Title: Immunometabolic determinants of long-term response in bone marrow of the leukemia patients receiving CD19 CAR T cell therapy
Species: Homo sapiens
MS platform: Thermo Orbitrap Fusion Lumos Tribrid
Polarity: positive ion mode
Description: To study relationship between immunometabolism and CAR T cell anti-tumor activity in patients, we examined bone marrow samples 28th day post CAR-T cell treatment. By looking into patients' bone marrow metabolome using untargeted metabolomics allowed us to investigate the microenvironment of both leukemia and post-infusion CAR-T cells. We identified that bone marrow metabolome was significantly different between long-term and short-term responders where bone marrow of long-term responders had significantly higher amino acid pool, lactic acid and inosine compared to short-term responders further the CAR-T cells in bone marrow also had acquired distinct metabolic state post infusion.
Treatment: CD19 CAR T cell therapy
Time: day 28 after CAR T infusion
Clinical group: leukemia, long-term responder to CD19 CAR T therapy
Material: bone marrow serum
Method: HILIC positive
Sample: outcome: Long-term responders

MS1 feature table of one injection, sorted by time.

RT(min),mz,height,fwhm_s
4.69,97.0396,1.5e6,3
4.69,148.0394,1.7e5,13
4.69,74.0976,1.6e5,8
4.70,81.0447,1.4e6,2
4.70,145.0760,4.3e5,31
4.70,496.3949,2.1e5,5
4.70,160.0604,2.0e5,31
4.70,311.1856,1.8e5,19
4.71,88.0756,8.1e5,39
4.71,291.2532,4.4e5,56
4.71,264.1761,3.0e5,14
4.71,87.0441,2.5e5,32
4.71,150.1125,2.3e5,48
4.71,283.1752,2.2e5,63
4.71,229.1993,2.0e5,23
4.71,153.1387,1.8e5,45
4.72,221.0922,5.5e5,49
4.73,605.2763,1.9e5,13
4.73,341.3049,1.7e5,13
4.73,391.1671,1.6e5,23
4.74,97.0760,8.6e5,6
4.74,186.9943,1.8e5,14
4.75,97.0396,1.8e6,3
4.75,125.0709,1.5e6,6
4.75,74.0600,9.9e5,4
4.75,146.9804,5.6e5,47
4.75,504.3074,1.9e5,11
4.75,394.3527,1.8e5,44
4.75,123.1168,1.6e5,23
4.75,211.1692,1.6e5,7
4.77,446.1808,2.2e5,33
4.78,247.0884,2.4e5,10
4.79,97.0396,1.6e6,2
4.79,368.2794,1.2e6,25
4.79,527.3799,3.8e5,38
4.79,352.3059,3.6e5,52
4.79,290.2692,2.8e5,36
4.79,128.0706,2.5e5,48
4.79,361.2739,2.1e5,16
4.79,354.3369,2.0e5,32
4.79,388.2541,1.9e5,30
4.79,105.0699,1.8e5,5
4.79,379.1745,1.7e5,11
4.79,191.1432,1.6e5,10
4.79,81.0447,1.6e6,5
4.79,111.0917,3.7e5,54
4.79,106.0862,3.1e5,21
4.79,90.0549,3.0e5,44
4.79,227.2006,2.8e5,23
4.79,465.2861,2.0e5,13
4.79,165.1386,1.8e5,35
4.79,234.1490,1.7e5,30
4.80,104.1069,8.2e5,30
4.80,548.3672,2.6e5,26
4.81,177.1387,3.2e5,44
4.81,369.2830,2.9e5,22
4.81,299.1392,1.7e5,7
4.82,568.3395,1.0e6,56
4.82,139.1229,9.0e5,123
4.82,305.2688,3.3e5,43
4.82,205.1335,2.9e5,50
4.82,166.0611,2.1e5,31
4.82,197.1284,2.1e5,43
4.82,142.1227,1.9e5,29
4.82,537.1912,1.6e5,6
4.83,97.0396,1.6e6,4
4.83,102.1277,1.4e6,7
4.83,339.2893,2.3e5,20
4.84,161.0709,5.1e5,12
4.84,464.3132,1.8e5,10
4.84,294.2064,1.8e5,9
4.84,571.3580,1.8e5,13
4.85,200.2373,2.0e5,11
4.85,176.1282,1.9e5,11
4.86,480.3448,1.2e6,50
4.86,464.2828,5.8e5,14
4.86,152.0473,2.9e5,43
4.86,302.1964,1.8e5,29
4.87,102.1277,1.6e6,3
4.87,124.0757,1.8e5,22
4.87,128.0818,1.7e5,12
4.88,178.2903,8.5e5,5
4.90,114.0661,1.9e6,7
4.90,81.0447,1.7e6,3
4.90,481.3484,3.5e5,17
4.90,344.2279,3.0e5,11
4.90,528.3076,2.8e5,27
4.90,218.1541,2.3e5,19
4.91,122.0964,1.9e6,10
4.91,220.1333,8.8e5,66
4.91,109.0760,2.9e5,4
4.91,238.1915,2.3e5,28
4.92,313.2741,1.9e5,9
4.92,605.2762,1.7e5,10
4.93,104.9923,2.4e5,25
4.93,502.3269,2.1e5,7
4.94,102.1277,1.8e6,3
4.94,256.2999,6.1e5,36
4.94,510.3903,2.6e5,15
4.94,566.3215,2.6e5,28
